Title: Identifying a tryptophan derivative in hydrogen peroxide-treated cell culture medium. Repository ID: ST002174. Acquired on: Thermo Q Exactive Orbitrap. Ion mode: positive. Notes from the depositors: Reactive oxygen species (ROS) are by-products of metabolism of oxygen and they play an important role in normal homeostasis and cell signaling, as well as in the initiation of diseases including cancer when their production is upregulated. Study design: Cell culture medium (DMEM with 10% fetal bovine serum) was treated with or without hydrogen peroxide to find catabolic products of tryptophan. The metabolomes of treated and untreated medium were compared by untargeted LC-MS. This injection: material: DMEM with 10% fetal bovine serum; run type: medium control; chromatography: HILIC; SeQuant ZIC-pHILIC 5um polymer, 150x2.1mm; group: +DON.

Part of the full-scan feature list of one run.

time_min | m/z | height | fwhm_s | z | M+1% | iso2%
25.08 | 120.972 | 1.2e5 | 28 | - | - | -
25.08 | 142.005 | 2.7e4 | 28 | - | - | -
25.11 | 128.927 | 2.5e5 | 9 | - | - | -
25.11 | 96.958 | 1.0e5 | 33 | - | - | -
25.11 | 122.006 | 9.8e4 | 33 | - | - | -
25.11 | 142.938 | 4.3e4 | 36 | - | - | -
25.11 | 145.013 | 2.7e4 | 15 | - | - | -
25.13 | 137.984 | 1.5e5 | 31 | - | - | -
25.13 | 124.041 | 3.9e4 | 8 | - | - | -
25.17 | 144.950 | 2.6e4 | 13 | - | - | -
25.20 | 212.038 | 4.1e4 | 11 | - | - | -
25.27 | 212.150 | 4.9e4 | 15 | - | - | -
25.29 | 219.982 | 2.8e4 | 35 | - | - | -
25.33 | 406.188 | 4.9e4 | 22 | 2 | 38 | -
25.33 | 193.094 | 2.2e4 | 33 | - | - | -
25.36 | 84.912 | 2.7e4 | 18 | - | - | -
25.38 | 124.041 | 6.4e4 | 24 | - | - | -
25.38 | 218.948 | 2.6e4 | 35 | - | - | -
25.45 | 290.883 | 4.9e4 | 14 | - | - | -
25.45 | 312.891 | 3.8e4 | 13 | - | - | -
25.47 | 250.891 | 1.2e5 | 13 | - | - | -
25.47 | 139.050 | 5.8e4 | 34 | - | - | -
25.47 | 334.873 | 2.8e4 | 13 | - | - | -
25.49 | 184.920 | 1.6e5 | 11 | - | - | -
25.49 | 218.895 | 6.6e4 | 13 | - | - | -
25.49 | 284.867 | 3.4e4 | 13 | - | - | -
25.49 | 228.195 | 2.7e4 | 97 | - | - | -
25.49 | 180.894 | 2.7e4 | 13 | - | - | -
25.52 | 146.925 | 5.6e4 | 18 | - | - | -
25.52 | 202.917 | 4.7e4 | 13 | - | - | -
25.52 | 306.857 | 3.8e4 | 11 | - | - | -
25.52 | 350.847 | 2.2e4 | 11 | - | - | -
25.54 | 300.841 | 2.7e4 | 11 | - | - | -
25.57 | 266.865 | 1.0e5 | 13 | - | - | -
25.57 | 328.865 | 3.1e4 | 14 | - | - | -
25.57 | 244.883 | 2.1e4 | 14 | - | - | -
25.59 | 212.151 | 4.9e4 | 42 | - | - | -
25.59 | 322.831 | 3.4e4 | 13 | - | - | -
25.59 | 428.821 | 2.1e4 | 13 | - | - | -
25.61 | 200.893 | 1.7e5 | 19 | - | - | -
